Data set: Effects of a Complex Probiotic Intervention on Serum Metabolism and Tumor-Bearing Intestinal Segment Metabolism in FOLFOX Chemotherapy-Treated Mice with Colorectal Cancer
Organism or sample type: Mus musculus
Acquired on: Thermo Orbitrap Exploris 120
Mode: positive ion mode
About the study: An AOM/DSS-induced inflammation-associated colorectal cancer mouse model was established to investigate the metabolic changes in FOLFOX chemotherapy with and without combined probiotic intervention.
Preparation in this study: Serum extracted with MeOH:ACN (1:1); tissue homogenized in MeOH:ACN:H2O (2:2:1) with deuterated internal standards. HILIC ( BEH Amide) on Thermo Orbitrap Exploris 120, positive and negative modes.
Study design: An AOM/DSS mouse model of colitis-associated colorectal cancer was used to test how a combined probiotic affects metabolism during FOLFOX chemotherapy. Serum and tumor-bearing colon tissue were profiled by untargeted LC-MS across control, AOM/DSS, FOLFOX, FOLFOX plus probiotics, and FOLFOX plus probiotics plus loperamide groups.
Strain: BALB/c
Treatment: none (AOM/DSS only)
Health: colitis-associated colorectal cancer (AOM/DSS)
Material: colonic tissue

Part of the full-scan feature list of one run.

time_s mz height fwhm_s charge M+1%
256 72.081 1.0e6 25 - -
256 89.107 6.9e5 23 - -
256 653.112 6.1e5 4 - -
256 146.165 4.2e5 19 - -
256 156.149 2.8e5 27 - -
256 245.077 2.1e5 3 - -
256 397.256 1.5e5 6 - -
256 675.094 1.5e5 4 - -
256 104.992 1.3e5 24 - -
256 128.953 1.2e5 24 - -
256 227.150 1.2e5 5 - -
257 272.172 1.9e6 6 1 11
257 290.146 9.5e5 4 1 9
257 314.121 6.5e5 7 1 11
257 484.117 6.3e5 4 1 18
257 376.194 2.8e5 5 - -
257 299.085 2.6e5 4 - -
257 506.099 2.1e5 3 - -
257 134.966 1.8e5 22 - -
257 249.072 1.6e5 4 - -
257 276.156 7.3e5 4 1 13
257 262.140 1.8e5 8 - -
257 345.680 1.2e5 4 2 57
258 428.037 7.4e5 8 1 11
258 181.028 4.1e5 70 - -
258 450.019 2.2e5 9 - -
258 340.081 1.9e5 4 - -
259 200.954 4.7e5 5 - -
259 157.080 4.0e5 28 - -
259 255.134 2.5e5 10 - -
259 247.140 2.1e5 7 - -
259 216.927 1.9e5 5 - -
260 204.134 2.0e6 7 1 8
260 431.236 1.2e6 4 1 19
260 176.122 6.2e5 26 - -
260 346.055 3.4e5 6 - -
260 219.134 3.3e5 11 - -
260 248.078 2.4e5 6 - -
260 270.060 1.3e5 5 - -
260 574.809 3.2e5 4 2 60
260 226.116 1.3e5 7 - -
261 225.123 5.9e5 8 1 11
261 539.290 1.4e5 5 2 60
262 364.065 1.3e6 7 1 10
262 329.193 5.9e5 8 1 14
262 386.048 4.6e5 7 1 11
262 291.130 4.4e5 4 - -
262 239.139 1.5e5 11 - -
262 402.022 1.4e5 7 - -
262 262.176 8.3e5 4 - -
262 261.156 3.9e5 4 - -
263 122.081 1.2e6 32 - -
263 110.071 3.3e5 30 - -
265 176.116 1.2e5 26 - -
265 271.153 1.6e6 4 2 28
265 449.078 2.2e5 8 - -
265 541.299 2.1e5 4 - -
265 170.058 1.8e5 11 - -
265 305.001 1.5e5 12 - -
265 220.925 1.3e5 16 - -
266 427.095 8.0e5 17 1 14
266 205.118 5.1e5 7 - -
266 283.019 3.0e5 9 - -
266 419.225 2.9e5 4 - -
266 261.037 1.6e5 6 - -
266 489.231 1.3e5 4 - -
267 164.930 2.3e5 17 - -
267 518.269 1.9e5 4 - -
267 180.904 1.9e5 16 - -
268 399.145 4.5e5 15 1 19
268 266.160 1.8e5 14 - -
268 235.071 1.5e5 6 - -
268 314.669 3.1e5 4 2 32
269 244.166 7.7e5 7 1 12
269 315.203 1.5e5 14 - -
270 433.216 1.9e5 4 - -
270 185.990 4.3e5 8 - -
270 338.076 3.1e5 5 - -
270 389.132 2.1e5 8 - -
270 305.949 1.6e5 10 - -
271 305.027 7.3e5 7 - -
271 220.004 3.0e5 8 - -
271 327.009 2.4e5 7 - -
271 302.164 2.2e5 4 - -
271 321.923 1.3e5 12 - -
271 342.984 1.2e5 7 - -
272 164.008 1.3e6 8 - -
272 283.045 1.1e6 6 - -
272 201.964 3.0e5 8 - -
272 283.967 2.9e5 8 - -
272 179.982 2.9e5 7 - -
272 605.310 2.7e5 4 2 57
272 424.065 2.2e5 6 - -
272 304.162 1.6e5 6 - -
272 446.047 1.5e5 5 - -
272 343.012 1.2e5 6 - -
272 299.941 1.2e5 10 - -
272 321.952 1.7e5 12 - -
273 350.067 9.8e5 7 1 12
274 290.100 1.1e6 9 1 10
274 464.081 7.8e5 4 1 17
274 315.080 3.8e5 35 - -
274 368.077 1.4e5 9 - -
274 556.138 1.4e5 7 - -
274 299.970 1.3e5 12 - -
275 635.141 4.7e5 7 1 27
275 401.918 1.6e5 13 - -
275 754.179 1.5e5 4 - -
275 651.115 1.3e5 8 - -
275 669.079 1.3e5 5 - -
275 463.922 3.7e5 2 - -
276 198.124 1.2e5 79 - -
277 703.575 4.6e5 12 1 39
277 214.640 1.8e5 26 - -
277 208.118 1.7e5 53 - -
277 734.570 1.7e5 11 - -
277 234.087 1.5e5 5 - -
277 394.087 1.0e6 4 - -
277 264.047 1.0e6 7 - -
277 347.074 5.3e5 7 - -
277 125.000 4.8e5 7 - -
277 524.957 4.0e5 3 - -
277 325.093 3.5e5 7 - -
277 98.985 2.8e5 6 - -
277 203.007 2.3e5 45 - -
277 337.143 1.8e5 65 - -
277 508.003 1.4e5 12 - -
277 202.977 1.3e5 7 - -
277 731.606 1.3e5 6 - -
277 227.223 1.2e5 81 - -
278 286.087 1.9e6 7 1 10
278 222.029 1.5e6 7 1 5
278 185.071 1.4e6 7 - -
278 487.099 3.2e5 6 - -
278 556.820 2.8e5 11 2 56
278 304.098 2.5e5 7 - -
278 334.054 2.1e5 9 - -
278 499.973 2.0e5 8 - -
278 992.798 1.7e5 7 - -
278 465.025 1.4e5 5 - -
278 198.088 1.3e5 6 - -
278 796.226 1.3e5 5 - -
278 421.984 1.3e5 7 - -
278 263.175 1.2e5 49 - -
279 86.096 4.0e5 77 - -
279 389.120 2.4e5 6 - -
279 521.969 1.8e5 8 - -
279 423.991 1.3e5 9 - -
279 340.028 1.6e6 9 1 14
279 342.016 7.3e5 7 - -
279 326.014 7.0e5 9 - -
279 352.064 3.3e5 8 - -
279 366.053 2.7e5 6 - -
279 284.032 1.5e5 7 - -
279 882.601 1.4e5 8 - -
279 142.035 1.4e5 38 - -
279 236.096 1.4e5 42 - -
279 545.957 1.4e5 5 - -
279 916.610 1.3e5 5 - -
279 531.137 1.3e5 5 - -
279 418.005 1.2e5 11 - -
279 354.867 1.2e5 37 - -
280 184.059 9.9e5 7 - -
280 304.032 4.5e5 9 - -
280 243.151 4.0e5 37 - -
280 341.989 4.0e5 8 - -
280 345.078 3.5e5 5 - -
280 382.075 1.9e5 9 - -
280 882.712 1.4e5 6 - -
280 882.490 1.2e5 9 - -
281 363.999 3.7e5 9 - -
281 443.965 2.5e5 8 - -
281 307.180 1.9e5 6 - -
281 992.674 1.6e5 8 - -
281 992.548 1.4e5 3 - -
281 992.422 1.4e5 4 2 90
281 379.973 1.2e5 7 - -
281 357.934 2.5e5 14 - -
281 341.004 1.5e5 5 - -
281 563.925 1.2e5 7 - -
282 375.224 5.4e5 2 - -
282 396.832 1.8e5 32 - -
282 210.133 1.7e5 69 - -
282 414.884 1.6e5 15 - -
283 437.261 3.0e5 3 - -
283 425.207 2.4e5 2 - -
283 218.984 2.1e5 50 - -
283 212.164 1.7e5 76 - -
283 278.669 1.2e5 7 - -
283 323.698 7.9e5 3 2 29
283 478.769 3.0e5 5 2 60
283 442.748 2.1e5 3 - -
283 259.957 1.6e5 38 - -
283 456.260 1.3e5 33 3 98
284 226.180 3.6e5 75 - -
284 380.858 2.4e5 31 - -
285 235.092 1.2e6 42 - -
285 293.098 9.6e5 20 1 12
285 484.277 7.2e5 3 1 21
285 316.690 5.7e5 3 - -
285 288.253 2.9e5 48 - -
285 451.240 2.5e5 8 3 72
285 275.934 1.8e5 38 - -
285 216.134 1.5e5 78 - -
286 222.001 1.8e5 46 - -
286 153.077 1.2e5 6 - -
287 300.683 1.2e5 3 - -
287 175.108 2.0e5 3 - -
287 480.778 1.9e5 3 2 48
287 662.694 1.6e5 3 - -
288 133.097 6.2e5 22 - -
288 346.009 4.2e5 9 1 16
288 175.127 2.5e5 17 - -
288 115.086 1.9e5 36 - -
289 328.695 6.0e5 4 2 38
289 152.071 4.6e5 80 - -
289 262.907 3.9e5 39 - -
289 278.881 3.2e5 40 - -
289 116.070 1.4e6 38 - -
289 546.806 3.0e5 4 2 64
289 364.873 3.0e5 3 3 66
289 197.101 2.4e5 15 - -
291 99.055 1.7e5 83 - -
292 158.092 8.3e5 20 1 7
292 189.135 5.4e5 24 - -
292 176.116 4.9e5 20 - -
292 301.152 3.2e5 3 - -
292 110.071 3.1e5 33 - -
292 364.203 1.8e5 3 - -
293 130.086 6.5e5 18 1 6
293 84.081 2.6e5 31 - -
294 252.163 1.2e5 6 - -
294 260.197 1.3e6 4 1 12
294 166.086 2.5e5 83 - -
294 325.160 2.3e5 9 - -
294 169.095 1.2e5 11 - -
295 189.160 2.1e6 10 1 9
295 185.115 1.2e5 10 - -
296 514.292 1.5e5 4 2 56
296 240.111 3.8e5 4 - -
296 491.762 1.4e5 3 - -
298 161.128 8.7e5 4 1 7
299 305.186 2.0e5 34 - -
299 273.653 7.9e5 4 2 24
302 298.187 1.3e5 23 - -
303 357.250 1.4e6 5 1 19
303 175.143 7.3e5 9 1 9
303 323.205 3.0e5 4 2 26
303 139.050 2.0e5 40 - -
304 243.158 1.5e5 4 - -
305 208.156 3.0e5 14 - -
306 316.198 2.4e5 4 2 33
306 369.250 7.3e5 6 1 19
306 259.176 1.3e5 5 - -
307 244.191 1.9e5 37 - -
308 300.892 2.8e5 34 - -
309 123.055 2.0e5 43 - -
309 149.023 1.9e5 91 - -
309 177.087 1.5e5 30 - -
309 102.055 1.4e5 33 - -
309 92.071 1.4e5 39 - -
309 279.159 1.4e5 85 - -
310 104.070 5.3e5 40 - -
310 228.196 4.9e5 37 1 16
310 74.060 4.3e5 40 - -
310 106.086 2.9e5 43 - -
310 316.866 2.0e5 35 - -
310 146.081 1.9e5 42 - -
310 131.081 1.5e5 38 - -
310 243.207 1.3e5 68 - -
311 179.118 4.1e5 84 1 12
311 703.575 3.7e5 7 1 44
311 162.076 1.4e5 39 - -
311 616.177 9.6e5 10 1 38
311 731.607 1.3e5 6 1 43
311 193.133 1.2e5 85 - -
312 142.948 6.9e5 38 - -
312 158.922 4.3e5 39 - -
312 734.570 1.7e5 11 1 47
313 97.076 1.3e6 41 1 5
313 220.925 4.1e5 18 - -
313 219.174 2.0e5 10 - -
313 202.180 1.3e5 55 - -
314 146.980 5.5e5 30 - -
314 164.930 3.2e5 40 - -
314 137.107 2.9e5 24 - -
314 120.081 4.2e5 23 1 8
314 165.138 2.5e5 15 - -
314 177.138 2.4e5 21 - -
314 151.123 1.9e5 19 - -
314 191.154 1.7e5 18 - -
314 106.065 1.4e5 29 - -
315 236.899 2.3e5 17 - -
316 180.904 2.8e5 37 - -
316 123.091 1.2e5 40 - -
317 144.982 1.1e6 53 - -
317 246.922 1.3e5 15 - -
319 72.081 8.6e5 48 1 5
319 89.107 5.7e5 33 - -
319 146.165 4.1e5 20 1 9
323 144.927 1.4e5 33 - -
325 322.910 1.7e5 27 - -
326 130.159 9.4e5 14 1 9
327 260.212 1.8e5 19 - -
327 338.884 1.7e5 29 1 20
328 183.149 1.2e5 25 - -
331 246.196 1.5e5 24 1 16
337 74.096 1.7e6 17 - -
340 83.060 1.8e6 6 - -
340 114.066 1.3e6 17 - -
354 83.060 1.9e6 11 - -
